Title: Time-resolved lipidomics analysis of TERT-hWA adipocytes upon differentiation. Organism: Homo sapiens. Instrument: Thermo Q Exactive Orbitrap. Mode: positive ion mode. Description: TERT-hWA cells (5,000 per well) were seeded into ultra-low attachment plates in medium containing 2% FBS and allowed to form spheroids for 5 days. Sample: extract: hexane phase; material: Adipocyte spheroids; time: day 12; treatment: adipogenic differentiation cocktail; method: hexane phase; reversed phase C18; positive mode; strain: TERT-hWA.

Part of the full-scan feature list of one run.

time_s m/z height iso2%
979 1131.8794 8.0e4 -
979 571.4617 7.2e4 -
979 313.2354 5.8e4 -
979 752.7913 5.4e4 -
982 820.7400 2.2e5 -
982 852.7657 1.5e5 -
982 647.5593 1.2e5 -
982 642.6042 1.1e5 -
982 915.7856 8.4e4 -
982 881.7221 6.6e4 -
982 427.8469 5.5e4 -
985 819.6487 3.1e5 -
985 835.6232 1.0e5 -
985 857.7197 8.5e4 -
985 813.7370 7.5e4 -
985 318.1912 6.0e4 -
985 272.2587 5.8e4 -
985 384.2079 5.6e4 -
985 290.2845 5.4e4 -
987 869.6642 3.5e5 -
987 885.6374 1.5e5 -
987 714.6475 1.1e5 -
987 411.3471 7.1e4 -
987 719.8546 4.9e4 -
990 843.6486 1.2e5 -
990 869.7922 9.5e4 -
990 271.1526 5.8e4 -
993 709.8258 5.6e4 -
993 661.5386 5.1e4 -
996 776.6774 3.0e5 -
996 781.6328 1.8e5 -
996 383.3313 1.6e5 -
996 315.1781 9.8e4 -
996 425.2153 7.7e4 -
996 261.1101 7.2e4 -
996 804.7087 5.2e4 -
996 299.1470 5.1e4 -
998 911.7092 1.3e5 -
998 855.7056 9.5e4 -
998 771.5915 8.9e4 -
998 422.3269 7.7e4 -
998 560.5219 7.4e4 -
998 686.4403 7.1e4 -
998 256.8508 7.0e4 -
998 352.2484 6.0e4 -
998 311.2564 5.8e4 -
998 269.1364 5.6e4 -
998 281.1653 5.5e4 -
998 495.8347 5.3e4 -
1001 340.9293 6.6e4 -
1001 335.2214 5.9e4 -
1001 468.8157 5.1e4 -
1001 284.9936 4.9e4 -
1004 410.8567 2.1e5 -
1004 672.6278 1.8e5 -
1004 920.3127 1.8e5 76
1004 650.6460 1.7e5 -
1004 437.8757 1.4e5 -
1004 919.7372 9.5e4 -
1004 915.7846 7.8e4 -
1004 251.1278 6.0e4 -
1004 252.1809 5.4e4 -
1004 400.8280 5.4e4 -
1004 628.5003 5.3e4 -
1004 536.8036 5.1e4 -
1004 408.9173 5.1e4 -
1004 402.8250 5.1e4 -
1006 737.5751 1.9e5 -
1006 923.7686 1.2e5 -
1006 469.3296 7.7e4 -
1009 698.6304 3.1e5 -
1009 886.6987 2.1e5 -
1009 913.7264 2.1e5 -
1009 703.5860 1.7e5 -
1009 614.8193 1.4e5 -
1009 348.9904 7.2e4 -
1009 567.3219 6.5e4 -
1012 755.6172 3.2e5 -
1012 861.6385 2.4e5 -
1012 350.9874 6.4e4 -
1014 836.6571 2.8e5 -
1014 849.7548 1.5e5 -
1014 281.1733 7.9e4 -
1014 331.2230 6.2e4 -
1014 267.1579 5.5e4 -
1017 1054.2983 2.3e5 99
1017 575.5050 9.0e4 -
1017 699.5968 8.2e4 -
1017 251.1639 5.1e4 -
1020 1010.7606 3.1e5 -
1020 940.6824 2.5e5 -
1020 996.7450 2.4e5 -
1020 982.7304 2.1e5 -
1020 909.6382 8.8e4 -
1020 265.1801 6.5e4 -
1020 550.4910 5.4e4 -
1022 906.7760 2.3e5 -
1022 921.7516 1.3e5 -
1022 802.6938 1.0e5 -
1022 577.5187 9.2e4 -
1022 859.6781 9.1e4 -
1022 880.7965 7.7e4 -
1022 429.3193 5.8e4 -
1025 846.7546 4.0e5 -
1025 519.4413 4.0e5 -
1025 916.7969 2.4e5 -
1025 547.4729 2.1e5 -
1025 999.6096 1.7e5 -
1025 853.6099 1.7e5 -
1025 869.7959 1.3e5 -
1025 914.7794 1.3e5 -
1025 399.3085 8.9e4 -
1025 904.7922 7.9e4 -
1028 493.4256 1.4e5 -
1028 924.6495 1.2e5 -
1028 812.7305 1.0e5 -
1028 860.7323 9.9e4 -
1030 918.8116 3.6e5 -
1030 834.7535 2.9e5 -
1030 764.6052 2.5e5 -
1030 887.6548 2.2e5 -
1030 808.7022 9.5e4 -
1030 880.7609 8.2e4 -
1030 274.1712 7.6e4 -
1030 431.9179 7.5e4 -
1030 828.7040 7.5e4 -
1033 386.1518 1.0e5 -
1033 890.6575 8.7e4 -
1033 905.6098 8.7e4 -
1033 769.6915 8.1e4 -
1033 973.5973 6.9e4 -
1033 912.7112 6.1e4 -
1036 822.7532 2.2e5 -
1036 521.4575 1.6e5 -
1036 414.3132 1.0e5 -
1036 281.1652 6.2e4 -
1036 252.1807 5.9e4 -
1038 764.6194 2.0e5 -
1038 300.2899 1.6e5 -
1038 765.5791 1.5e5 -
1038 808.7377 1.3e5 -
1038 827.5900 1.2e5 -
1038 862.6436 1.2e5 -
1038 879.7867 1.2e5 -
1038 491.4095 1.0e5 -
1038 906.8191 8.5e4 -
1041 781.7098 1.2e5 -
1041 883.7341 1.2e5 -
1041 1159.9081 7.4e4 -
1041 831.7260 6.5e4 -
1041 301.1621 5.2e4 -
1044 982.7293 2.2e5 30
1044 363.9300 7.0e4 -
1044 384.2079 5.9e4 -
1044 577.5188 5.9e4 -
1047 314.1962 8.8e4 -
1047 271.1523 6.7e4 -
1047 272.2586 5.3e4 -
1049 920.7697 4.0e5 -
1049 908.7499 2.0e5 -
1049 257.1361 9.6e4 -
1049 901.6469 8.7e4 -
1049 590.3977 5.7e4 -
1049 285.2424 4.8e4 -
1052 733.5751 2.7e5 -
1052 428.1993 8.8e4 -
1052 261.1311 7.2e4 -
1052 915.7430 7.1e4 -
1052 260.1940 6.4e4 -
1052 450.3582 5.9e4 -
1055 447.9046 1.8e5 -
1055 515.8924 1.4e5 -
1055 340.9291 6.7e4 -
1055 462.1472 5.9e4 -
1055 709.8255 5.7e4 -
1057 825.6380 2.4e5 -
1057 299.1104 1.8e5 -
1060 309.2039 1.2e5 -
1060 369.8881 1.1e5 -
1060 336.1289 9.2e4 -
1060 828.8104 9.1e4 -
1060 684.8033 6.8e4 -
1060 320.3161 6.8e4 -
1060 264.9285 6.7e4 -
1060 270.9779 5.6e4 -
1060 402.8247 5.1e4 -
1063 1128.3179 2.0e5 104
1063 379.9168 2.0e5 -
1063 918.7558 1.9e5 -
1063 923.7109 1.0e5 -
1063 332.2063 6.0e4 -
1063 267.1583 5.7e4 -
1063 351.2434 5.7e4 -
1063 560.5217 4.8e4 -
1065 383.2044 2.8e5 -
1065 799.6227 2.7e5 -
1065 354.8947 1.9e5 -
1065 344.8660 1.2e5 -
1065 351.0996 1.2e5 -
1065 925.7828 9.9e4 -
1065 261.1102 7.7e4 -
1065 481.2848 7.4e4 -
1065 921.7535 6.4e4 -
1065 567.3219 6.3e4 -
1065 427.8470 5.8e4 -
1065 269.1362 5.8e4 -
1065 468.8156 5.7e4 -
1065 276.8787 5.7e4 -
1065 628.5003 5.7e4 -
1065 271.1155 5.5e4 -
1065 752.7903 4.7e4 -
1068 569.4340 3.3e5 -
1068 429.2407 2.6e5 -
1068 773.6067 1.9e5 -
1068 553.4602 1.4e5 -
1068 264.2535 1.3e5 -
1068 548.8289 1.0e5 -
1068 446.8883 6.6e4 -
1068 499.9051 5.7e4 -
1068 262.1652 5.1e4 -
1071 255.0589 1.7e5 -
1071 505.8635 1.0e5 -
1071 443.3348 8.2e4 -
1071 913.7266 7.9e4 -
1071 651.8663 7.4e4 -
1071 348.9905 7.4e4 -
1071 370.1289 7.1e4 -
1071 469.3297 6.7e4 -
1071 429.3195 6.4e4 -
1071 686.4398 6.0e4 -
1071 408.9173 6.0e4 -
1071 366.2641 5.9e4 -
1071 588.5535 4.9e4 -
1073 922.7850 4.2e5 -
1073 835.6801 1.9e5 -
1073 311.9293 1.4e5 -
1073 274.8815 9.0e4 -
1073 378.9006 8.0e4 -
1073 573.8505 7.9e4 -
1073 301.9005 7.9e4 -
1073 400.8278 6.1e4 -
1073 415.2725 5.9e4 -
1073 284.9935 5.3e4 -
1076 924.7913 1.2e5 -
1076 558.8577 1.1e5 -
1076 256.8506 8.1e4 -
1076 385.7756 5.0e4 -
1079 702.8642 1.9e5 -
1079 922.8415 1.3e5 -
1079 731.6182 1.0e5 -
1079 286.9073 8.8e4 -
1079 441.7884 8.0e4 -
1081 830.7226 3.9e5 -
1081 726.6589 3.8e5 -
1081 324.2745 1.8e5 -
1081 359.2407 1.6e5 -
1081 750.5597 1.4e5 -
1081 497.4248 6.8e4 -
1084 923.7731 3.1e5 -
1084 868.7886 3.0e5 -
1084 908.6521 2.4e5 -
1084 949.6260 2.2e5 -
1084 869.8045 2.1e5 -
1084 1095.6327 1.9e5 -
1084 888.7661 1.7e5 -
1084 1017.6102 1.4e5 -
1084 356.2793 1.1e5 -
1084 469.3934 7.8e4 -
1087 801.6950 3.4e5 -
1087 802.6999 3.0e5 -
1087 1018.6146 1.5e5 -
1087 395.3563 1.4e5 -
1087 1085.5975 1.2e5 -
1087 944.7684 1.1e5 -
1087 272.1493 9.0e4 -
1087 644.4947 8.7e4 -
1087 563.3689 7.7e4 -
1089 818.9904 2.0e5 -
1089 880.7377 1.6e5 -
1089 885.6876 1.5e5 -
1089 328.0816 1.4e5 -
1089 575.5039 1.4e5 -
1089 265.2164 1.0e5 -
1089 283.1903 7.6e4 -
1089 388.2546 6.6e4 -
1092 856.7380 4.1e5 -
1092 336.3110 1.8e5 -
1092 583.3773 9.9e4 -
1092 434.7804 9.1e4 -
1092 453.3979 7.4e4 -
1092 272.2219 6.6e4 -
1095 933.6364 4.2e5 -
1095 920.8232 3.4e5 -
1095 792.9584 2.9e5 -
1095 862.7483 2.4e5 -
1095 255.1955 1.5e5 -
1095 840.7618 1.3e5 -
1095 271.2268 8.7e4 -
1095 326.2538 8.6e4 -
1095 513.4197 7.4e4 -
1095 384.3471 6.2e4 -
1097 1001.6256 3.2e5 -
1097 908.7897 2.6e5 -
1097 831.7250 2.3e5 -
1097 1069.6116 2.0e5 -
1097 836.7303 1.5e5 -
1097 923.6098 1.5e5 -
1097 281.2475 1.2e5 -
1097 795.6537 1.1e5 -
1097 273.1386 9.7e4 -
1097 409.3722 9.4e4 -
1100 495.4407 2.2e5 -
1100 991.5957 1.6e5 -
1100 300.2018 1.5e5 -
1100 269.2477 1.3e5 -
1100 792.4378 1.2e5 -
1100 411.1722 1.1e5 -
1100 269.1749 7.9e4 -
1100 322.2225 7.6e4 -
1100 252.9974 7.3e4 -
1100 311.2569 7.1e4 -
1100 594.6013 7.0e4 -
1100 300.2166 6.8e4 -
1100 335.2211 6.1e4 -
1103 766.7653 4.2e5 -
1103 836.7683 3.9e5 -
1103 493.4251 2.8e5 -
1103 749.6673 1.1e5 -
1103 265.1799 7.1e4 -
1103 295.2115 6.8e4 -
1103 290.2843 6.7e4 -
1103 931.7592 6.7e4 -
1103 308.2065 6.5e4 -
1105 889.6672 3.4e5 -
1105 928.8317 2.4e5 -
1105 936.8217 1.3e5 -
1105 772.2753 9.2e4 -
1105 351.3301 7.8e4 -
1105 556.4937 7.8e4 -
1108 844.6714 1.5e5 -
1108 824.7617 8.4e4 -
1111 882.7524 3.0e5 -
1111 761.6050 1.0e5 -
1111 638.6553 6.7e4 -
1114 941.7002 2.0e5 -
1114 949.8020 1.4e5 -
1114 770.8515 1.3e5 -
1114 256.8504 8.1e4 -
1114 750.6970 6.9e4 -
1116 273.1845 1.5e5 -
1116 428.1988 9.2e4 -
1116 554.4792 9.1e4 -
1116 406.2800 8.0e4 -
1116 470.2461 7.3e4 -
1116 366.2636 6.9e4 -
1116 331.2224 5.9e4 -
1119 754.6918 2.2e5 -
1119 914.8167 1.4e5 -
1119 950.8712 1.0e5 -
1119 887.7121 8.8e4 -
1119 658.5106 8.4e4 -
1119 352.3060 8.2e4 -
1119 359.2403 8.0e4 -
1119 313.2351 7.3e4 -
1122 982.7281 3.3e5 -
1122 908.7684 2.4e5 -
1122 478.3893 1.9e5 -
1122 978.8471 1.8e5 -
1122 795.6491 1.4e5 -
1122 328.0116 1.3e5 -
1122 412.8530 1.2e5 -
1122 288.9553 1.2e5 -
1122 260.1856 1.1e5 -
1122 967.6968 1.0e5 -
1122 257.1357 8.8e4 -
1124 437.3455 1.9e5 -
1124 251.0002 1.1e5 -
1124 414.1830 8.0e4 -
1124 363.9296 7.2e4 -
1124 616.8165 7.1e4 -
1124 770.6331 6.4e4 -
1127 492.4048 3.1e5 -
1127 478.8439 1.6e5 -
1127 342.8685 1.5e5 -
1127 457.2775 1.2e5 -
1127 414.3127 1.2e5 -
1127 560.4232 9.6e4 -
1127 891.8203 9.3e4 -
1127 312.3260 8.7e4 -
1127 315.2531 8.1e4 -
1127 320.3157 7.2e4 -
1127 497.4246 6.6e4 -
1127 446.8878 6.5e4 -
1127 429.3191 6.3e4 -
1130 284.9100 2.3e5 -
1130 447.9040 1.8e5 -
1130 546.8315 1.4e5 -
1130 490.8693 1.2e5 -
1130 515.8919 1.2e5 -
1130 614.8187 1.2e5 -
